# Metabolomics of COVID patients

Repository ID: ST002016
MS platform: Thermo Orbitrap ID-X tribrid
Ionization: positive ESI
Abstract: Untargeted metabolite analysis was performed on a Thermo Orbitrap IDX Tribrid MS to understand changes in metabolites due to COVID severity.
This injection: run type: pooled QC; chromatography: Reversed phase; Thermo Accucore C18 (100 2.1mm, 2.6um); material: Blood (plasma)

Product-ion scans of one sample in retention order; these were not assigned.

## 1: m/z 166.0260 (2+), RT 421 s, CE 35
70.0653:3 84.9599:4 87.9936:4 93.0699:3 103.0542:13 106.0040:12 120.0197:11 120.0807:100 124.0146:3 138.0306:8 139.0388:12 139.0864:3 148.0441:9 152.0284:4 173.5343:4 175.0312:20 182.0393:3

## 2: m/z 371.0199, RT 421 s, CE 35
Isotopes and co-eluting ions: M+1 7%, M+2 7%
141.9979:6 156.0134:5 179.0658:12 181.0451:5 183.0608:4 197.0764:100 205.0452:4 215.0871:37 223.0558:6 241.0662:4 249.0349:16 267.0457:45 285.0560:5 293.0250:32 311.0354:20 337.0147:32 355.0248:9

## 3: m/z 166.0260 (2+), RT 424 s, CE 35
84.9598:5 87.9935:6 93.0699:6 98.0601:5 103.0542:15 106.0040:12 107.0492:3 119.0189:4 120.0196:15 120.0807:100 124.0144:4 137.0295:3 138.0304:12 139.0388:11 141.1019:3 146.0468:3 148.0440:10 152.0282:4 175.0312:34 175.5329:4 182.0392:3

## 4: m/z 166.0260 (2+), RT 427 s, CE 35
69.9830:7 79.0543:4 84.9597:4 86.9927:4 87.9935:13 102.0091:6 103.0542:15 106.0040:13 119.0187:3 120.0197:13 120.0807:100 121.0285:5 130.0337:9 139.0388:11 166.0260:11 175.0312:19

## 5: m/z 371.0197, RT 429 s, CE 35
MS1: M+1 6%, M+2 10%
141.9978:4 156.0134:4 179.0658:13 181.0450:5 183.0608:4 197.0762:100 205.0451:4 215.0869:34 223.0557:6 249.0347:17 267.0454:42 285.0562:5 293.0247:30 311.0352:17 337.0143:30 355.0245:7

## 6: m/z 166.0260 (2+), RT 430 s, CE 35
69.9830:6 70.0653:3 79.0542:3 86.9928:4 87.9935:11 102.0091:6 103.0542:16 106.0040:10 119.0191:4 120.0197:14 120.0807:100 130.0336:8 139.0388:10 152.0285:4 166.0257:12 175.0311:17

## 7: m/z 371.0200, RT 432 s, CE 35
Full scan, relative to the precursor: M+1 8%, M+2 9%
141.9978:4 156.0133:3 179.0657:14 181.0448:4 183.0605:3 197.0762:100 199.0555:3 205.0451:4 215.0869:36 223.0557:7 241.0661:3 249.0347:15 267.0455:42 285.0561:5 293.0249:30 311.0352:19 337.0145:31 355.0247:7

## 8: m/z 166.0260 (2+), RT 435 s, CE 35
87.9935:3 93.0699:4 98.0602:5 103.0542:14 106.0041:9 120.0197:12 120.0807:100 131.0492:4 138.0304:8 139.0387:7 148.0441:6 175.0313:20

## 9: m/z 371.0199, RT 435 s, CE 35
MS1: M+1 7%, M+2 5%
132.0656:3 141.9978:6 156.0133:4 170.0290:3 179.0658:13 181.0451:4 197.0762:100 205.0449:4 215.0869:34 223.0555:6 241.0660:3 249.0347:15 267.0454:40 285.0562:5 293.0247:29 311.0351:17 337.0143:30 355.0247:8

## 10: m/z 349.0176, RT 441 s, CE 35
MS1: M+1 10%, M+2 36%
112.0996:43 117.9798:19 140.9958:17 156.0192:15 159.0062:31 161.9696:30 169.0271:23 171.0428:12 173.0220:13 174.0298:13 187.0011:37 187.0374:15 189.9643:16 199.0488:48 207.9751:19 215.0326:54 233.0430:67 246.0143:20 259.0222:31 261.0377:64 305.0277:71 349.0173:100

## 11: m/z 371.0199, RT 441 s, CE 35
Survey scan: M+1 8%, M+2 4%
132.0656:3 141.9978:5 156.0134:4 179.0658:12 181.0452:5 197.0763:100 205.0452:5 215.0870:34 223.0557:7 241.0661:3 249.0348:17 267.0455:40 285.0561:5 293.0249:28 311.0353:18 337.0144:26 355.0249:7

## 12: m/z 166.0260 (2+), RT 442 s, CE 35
69.9829:5 70.0653:3 84.9598:4 87.9936:12 93.0698:4 102.0090:6 103.0542:15 106.0040:12 120.0197:22 120.0807:100 130.0336:6 139.0389:8 139.0867:3 141.1020:3 152.0283:5 166.0260:15 175.0311:18

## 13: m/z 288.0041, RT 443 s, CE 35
72.9613:9 82.9456:7 84.9613:18 98.9769:48 100.9925:23 101.9640:22 102.9718:9 114.9718:32 116.9875:83 125.9877:22 126.9833:7 128.0034:20 132.9825:14 143.9984:67 144.9823:14 146.0140:28 162.0090:11 162.9930:17 171.9934:100 172.0300:21 200.0248:43 218.0353:8

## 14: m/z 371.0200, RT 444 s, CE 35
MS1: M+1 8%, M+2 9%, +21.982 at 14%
132.0656:4 141.9978:6 156.0134:5 170.0292:4 197.0764:66 199.0557:5 215.0871:100 223.0558:4 229.1027:4 241.0663:7 249.0349:5 267.0457:48 281.0616:7 285.0564:12 293.0249:4 311.0354:46 325.0508:5 337.0145:10 355.0249:28 369.0405:3

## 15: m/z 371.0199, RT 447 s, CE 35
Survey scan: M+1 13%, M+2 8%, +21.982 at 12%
132.0656:3 141.9977:4 156.0132:4 179.0656:12 181.0450:5 183.0606:3 197.0762:100 205.0451:4 215.0869:36 223.0557:7 241.0663:3 249.0347:16 267.0454:44 285.0562:5 293.0249:29 311.0353:19 337.0146:28 355.0250:8

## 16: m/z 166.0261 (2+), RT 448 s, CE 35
69.9830:8 84.9597:7 86.9928:7 87.9935:14 93.0699:4 98.0603:4 102.0092:7 103.0541:14 105.0032:4 106.0041:11 119.0190:5 120.0197:20 120.0807:100 130.0335:7 139.0388:5 152.0283:5 166.0259:14 173.5364:4 175.0310:14

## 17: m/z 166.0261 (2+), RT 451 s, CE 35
69.9832:6 84.9598:4 86.9928:4 87.9938:15 98.0604:4 102.0095:7 103.0545:16 106.0043:11 119.0192:7 120.0201:17 120.0810:100 130.0339:6 139.0393:6 141.1026:3 152.0289:3 166.0258:10 175.0316:13

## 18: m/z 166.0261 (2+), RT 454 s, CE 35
70.0653:4 84.9598:4 86.9926:3 87.9936:12 98.0601:5 103.0543:19 103.5206:3 105.0032:6 106.0041:19 119.0190:7 120.0197:20 120.0808:100 123.0140:3 124.0146:7 125.0416:5 131.0491:4 137.0296:3 138.0303:16 139.0390:11 148.0445:6 175.0312:32

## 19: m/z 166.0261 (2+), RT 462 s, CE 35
84.9598:4 87.9935:9 88.0396:3 93.0700:4 98.0601:4 103.0543:16 105.0034:6 106.0042:18 119.0190:5 120.0197:26 120.0443:10 120.0808:100 124.0145:6 137.0295:3 138.0303:14 139.0391:7 139.0868:3 146.0469:5 148.0387:4 148.0446:6 175.0313:22 182.0392:4

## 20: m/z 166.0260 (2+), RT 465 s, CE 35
84.9597:7 86.9928:4 87.9936:9 103.0542:14 105.0033:6 106.0041:25 107.0492:4 119.0189:6 120.0197:29 120.0446:4 120.0807:100 124.0147:6 137.0295:5 138.0302:21 139.0389:12 139.0869:3 146.0462:3 148.0439:9 152.0282:4 152.0452:4 175.0313:22 182.0393:4

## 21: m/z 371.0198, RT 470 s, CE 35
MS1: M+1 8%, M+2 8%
141.9980:5 156.0134:4 170.0293:3 179.0659:11 181.0449:4 197.0764:100 205.0454:4 215.0871:34 223.0557:6 241.0663:3 249.0349:15 267.0456:39 285.0565:4 293.0250:29 311.0353:16 337.0145:31 355.0249:7

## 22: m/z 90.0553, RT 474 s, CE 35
54.8925:61 72.0810:100 77.8744:54

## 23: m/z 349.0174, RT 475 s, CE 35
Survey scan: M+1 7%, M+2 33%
112.0996:42 117.9798:17 140.9958:16 156.0190:16 159.0062:32 161.9695:33 169.0271:25 171.0427:16 173.0220:15 187.0011:39 189.9643:15 199.0488:50 207.9750:21 215.0326:54 218.0196:13 233.0430:73 243.0386:14 246.0143:18 259.0221:24 261.0378:63 305.0277:74 349.0173:100

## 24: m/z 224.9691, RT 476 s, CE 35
56.9648:77 70.9805:7 84.9597:11 105.0334:5 179.0015:5 197.0119:62 211.0277:7 215.0225:100

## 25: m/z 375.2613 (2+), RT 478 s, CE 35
98.0965:9 113.0597:4 116.0706:14 116.1070:29 127.0754:4 158.1174:41 159.1208:3 186.1487:4 296.2142:4 375.2612:22 398.2895:3 416.3006:3 434.3108:9 573.4106:5 591.4208:100 592.4230:30

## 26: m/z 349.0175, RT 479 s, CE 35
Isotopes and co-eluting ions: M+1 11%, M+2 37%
112.0996:38 117.9798:18 140.9958:17 159.0063:34 161.9696:30 169.0271:22 173.0221:14 187.0012:32 187.0375:14 189.9644:16 199.0488:45 207.9751:19 215.0327:51 218.0195:16 224.0612:16 233.0431:70 246.0144:17 253.0635:19 259.0223:32 261.0380:58 305.0278:78 349.0174:100

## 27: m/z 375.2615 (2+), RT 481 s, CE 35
98.0965:8 113.0597:3 116.0706:13 116.1070:28 127.0755:4 158.1175:48 186.1486:4 296.2145:4 329.3236:5 375.2611:24 416.3010:3 434.3109:11 573.4101:5 591.4211:100 592.4235:26

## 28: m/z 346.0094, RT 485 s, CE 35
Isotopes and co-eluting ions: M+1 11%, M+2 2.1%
112.0996:8 113.1030:6 195.0678:8 212.0708:6 222.0551:100 223.0628:6 251.0576:94 259.0325:7 297.0508:8 303.0226:5 315.0612:6

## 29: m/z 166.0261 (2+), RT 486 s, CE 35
68.9824:3 69.9830:12 79.0543:4 84.9598:8 86.9927:9 87.9935:25 93.0699:3 102.0091:14 103.0542:15 105.0032:7 106.0040:18 107.0492:4 119.0187:9 120.0197:32 120.0807:100 130.0335:6 139.0387:7 152.0280:3 166.0257:9 175.0312:15 284.4404:3

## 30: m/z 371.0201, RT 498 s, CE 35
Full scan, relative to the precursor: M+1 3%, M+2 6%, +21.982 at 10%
132.0655:3 141.9978:5 156.0135:5 170.0292:3 179.0659:14 181.0453:4 183.0609:3 197.0763:100 205.0450:5 215.0869:39 223.0556:7 241.0663:4 249.0348:16 267.0453:44 285.0561:5 293.0248:29 311.0354:19 337.0145:32 355.0250:8

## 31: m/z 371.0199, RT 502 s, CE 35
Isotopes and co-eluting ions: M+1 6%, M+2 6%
141.9979:5 156.0135:4 179.0659:13 181.0450:4 183.0607:3 197.0763:100 205.0452:3 215.0870:36 223.0556:5 241.0661:3 249.0348:14 267.0454:39 285.0562:5 293.0249:28 311.0353:17 337.0144:31 355.0247:6

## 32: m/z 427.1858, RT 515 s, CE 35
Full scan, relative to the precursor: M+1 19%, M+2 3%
126.1278:100 127.1311:3 427.1842:22

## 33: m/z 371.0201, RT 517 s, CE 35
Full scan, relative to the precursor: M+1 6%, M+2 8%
132.0656:4 141.9979:4 156.0135:5 170.0292:3 179.0658:13 181.0451:4 183.0607:4 197.0763:100 205.0451:4 215.0870:37 223.0557:7 249.0349:16 267.0455:42 285.0560:5 293.0248:31 311.0353:18 337.0144:32 355.0246:8

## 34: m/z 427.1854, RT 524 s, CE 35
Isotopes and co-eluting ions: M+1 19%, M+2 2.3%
126.1274:100 127.1308:3 427.1840:22

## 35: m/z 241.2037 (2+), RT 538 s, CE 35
79.0545:7 81.0701:62 82.0735:5 84.0810:21 95.0857:9 123.1170:66 124.1203:8 140.1436:16 211.9965:5 241.2036:100 342.2637:88 343.2670:22 344.2699:3

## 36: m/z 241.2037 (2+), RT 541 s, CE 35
79.0545:3 81.0701:57 82.0735:4 84.0810:20 95.0857:11 123.1170:67 124.1203:7 140.1435:16 221.0019:4 241.2036:100 342.2638:92 343.2671:23 344.2698:3 464.3732:3

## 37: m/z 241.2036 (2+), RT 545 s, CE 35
69.0702:3 79.0545:5 81.0701:58 82.0735:6 84.0810:20 95.0858:11 121.1014:3 123.1170:64 124.1203:7 140.1435:17 202.9914:3 211.9966:4 221.0020:3 241.2036:100 342.2638:85 343.2669:25

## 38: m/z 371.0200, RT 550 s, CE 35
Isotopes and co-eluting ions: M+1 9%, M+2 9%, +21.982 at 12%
141.9979:3 156.0135:4 179.0659:12 181.0450:4 197.0764:100 199.0556:3 205.0452:4 215.0871:33 223.0558:6 241.0661:4 249.0349:15 267.0456:41 285.0562:5 293.0250:27 311.0354:17 337.0146:29 355.0253:5

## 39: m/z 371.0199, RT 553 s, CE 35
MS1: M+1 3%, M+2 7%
141.9980:5 156.0136:4 179.0659:13 181.0451:5 183.0606:3 197.0764:100 205.0453:4 215.0871:34 223.0558:5 241.0663:3 249.0349:16 267.0457:42 285.0565:5 293.0250:29 311.0355:18 337.0147:28 355.0248:7

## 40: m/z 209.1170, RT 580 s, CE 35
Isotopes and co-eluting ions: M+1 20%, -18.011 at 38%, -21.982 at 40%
56.9648:17 72.0008:3 84.9597:100 95.0496:4 98.9865:5 102.9702:12 107.0856:5 121.0644:3 122.9607:3 149.0125:3 163.0027:7 209.1147:9

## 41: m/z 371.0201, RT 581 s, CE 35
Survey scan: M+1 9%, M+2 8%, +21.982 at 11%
141.9979:5 156.0135:4 179.0659:10 181.0451:4 183.0606:3 197.0764:100 199.0556:3 205.0451:4 215.0871:34 223.0558:7 249.0349:17 267.0455:43 285.0566:5 293.0249:29 311.0353:19 337.0145:26 355.0250:7

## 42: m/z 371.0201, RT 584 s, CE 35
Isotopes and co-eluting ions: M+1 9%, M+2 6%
141.9979:5 156.0133:4 179.0658:14 181.0453:4 197.0764:100 205.0454:3 215.0872:37 223.0558:7 241.0663:3 249.0349:17 267.0457:42 285.0562:5 293.0250:30 311.0356:19 337.0147:29 355.0248:7

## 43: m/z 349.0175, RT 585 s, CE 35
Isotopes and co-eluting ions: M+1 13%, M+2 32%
112.0994:45 140.9954:16 156.0189:17 159.0061:32 161.9693:35 169.0269:23 171.0424:14 187.0008:35 187.0375:14 189.9642:14 199.0485:49 207.9749:19 215.0323:52 218.0193:13 228.0150:16 233.0428:70 243.0384:13 246.0143:19 259.0219:21 261.0377:62 305.0276:78 349.0173:100

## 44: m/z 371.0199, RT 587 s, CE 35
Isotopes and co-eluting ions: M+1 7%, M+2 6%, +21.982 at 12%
141.9980:6 156.0134:5 179.0659:13 181.0451:4 197.0764:100 205.0452:5 215.0870:34 223.0557:7 249.0348:15 267.0454:39 285.0561:4 293.0248:28 311.0353:17 337.0144:32 355.0247:7

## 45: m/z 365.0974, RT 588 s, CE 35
79.9153:18 91.0546:25 98.9752:25 227.7834:20 239.0298:29 269.0399:62 347.0871:34 365.0959:100

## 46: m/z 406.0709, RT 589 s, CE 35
231.0505:58 258.0291:73 282.9897:96 297.0080:77 298.0119:94 302.0192:96 330.0543:72 346.0084:100

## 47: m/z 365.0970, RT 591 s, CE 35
75.9177:40 146.9632:40 269.0391:82 334.3182:42 365.0963:100

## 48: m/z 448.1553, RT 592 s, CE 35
67.9698:5 95.9108:6 98.0964:37 102.9012:6 103.0935:5 122.0776:6 123.9995:6 148.0747:7 164.0704:7 176.0706:25 176.7830:6 194.0806:6 218.1174:13 219.0584:7 230.0818:7 285.0919:83 287.0890:100 305.0872:5 332.0001:5 435.5101:7 448.1545:82

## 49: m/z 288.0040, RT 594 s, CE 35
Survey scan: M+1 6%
57.3586:52 58.4516:47 58.7289:44 64.8523:59 106.2328:45 116.9869:100 146.6748:54 167.8353:48 171.9928:57 208.4635:51 227.4518:52

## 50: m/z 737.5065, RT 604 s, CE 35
187.1074:6 213.0869:3 726.1697:4 726.2831:4 726.3915:10 726.5042:8 726.6154:5 726.7256:3 726.9487:3 731.2803:5 732.5012:2 732.8371:2 732.9461:3 734.0571:3 734.1732:4 734.3964:3 735.5076:6 735.6196:7 735.7301:5 735.8409:10 735.9510:5 737.5088:100

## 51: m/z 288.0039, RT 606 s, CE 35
57.0700:75 69.0697:39 70.0653:42 71.0857:43 75.0645:28 88.0758:66 106.0862:100 116.9871:41 131.0549:27 203.9013:28 270.2786:63

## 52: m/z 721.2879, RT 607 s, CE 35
83.0611:10 84.0452:16 84.0815:61 86.0972:75 87.1005:6 93.0455:10 103.0550:6 104.0537:7 110.0722:100 111.0754:5 120.0817:51 129.1033:46 131.0825:5 136.0767:11 141.1033:8 159.0928:10 169.0985:8 181.1098:6 185.1661:13 209.1050:9 212.1047:5 213.1616:5

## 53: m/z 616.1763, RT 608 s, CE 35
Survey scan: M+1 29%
498.1499:24 557.1633:56 558.1663:2 616.1762:100

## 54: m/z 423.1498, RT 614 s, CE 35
119.0189:38 122.8688:25 123.0801:35 155.0190:32 161.0297:38 171.0142:32 173.0295:68 189.0245:57 215.9255:30 245.0139:88 263.0251:100 277.0406:32 287.0290:32 373.0612:27

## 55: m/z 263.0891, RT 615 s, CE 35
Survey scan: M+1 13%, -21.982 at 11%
57.0701:50 68.0390:41 70.0651:52 79.9210:46 81.0701:57 95.0860:67 121.1017:53 123.0808:84 123.1173:60 263.0894:100

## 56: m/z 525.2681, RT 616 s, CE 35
118.0498:52 211.7946:49 236.1464:65 324.6833:60 331.2263:63 376.2583:59 506.7156:79 525.2654:100

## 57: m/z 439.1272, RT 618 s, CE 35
67.0543:39 81.0699:34 85.0285:79 95.0855:63 97.0648:31 98.9754:63 109.1011:42 121.1014:33 123.0415:36 123.0802:64 126.9702:78 139.0754:31 144.9806:52 158.9962:43 186.9912:63 199.0217:40 214.9857:32 217.0320:100 240.2999:32 245.1509:92 263.1618:43 339.9013:30

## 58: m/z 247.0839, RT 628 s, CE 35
57.0700:65 67.0545:55 69.0699:45 79.0544:52 81.0700:59 95.0087:37 95.0856:93 102.0550:48 105.0697:71 107.0854:100 107.8840:41 109.1014:59 121.1012:48 137.0164:44 157.1006:43

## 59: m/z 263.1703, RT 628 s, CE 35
57.0701:50 67.0544:49 69.0699:35 79.0544:51 81.0700:96 83.0857:41 91.0542:32 93.0701:68 95.0491:45 95.0855:100 105.0699:60 107.0855:52 109.1011:83 119.0854:68 121.1010:53 123.0805:39 123.1168:34 127.8970:31 133.0649:76 135.1171:35 161.1991:33 244.1800:29

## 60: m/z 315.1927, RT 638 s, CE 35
60.0809:16 67.0543:35 69.0699:43 71.0857:18 81.0699:43 85.0284:19 93.0366:40 93.0700:25 95.0160:20 95.0857:34 97.0648:32 107.0523:35 107.0856:27 109.0649:21 109.1011:35 121.1011:23 135.1168:19 154.9146:16 174.7932:16 245.0780:23 272.2115:17 315.1934:100
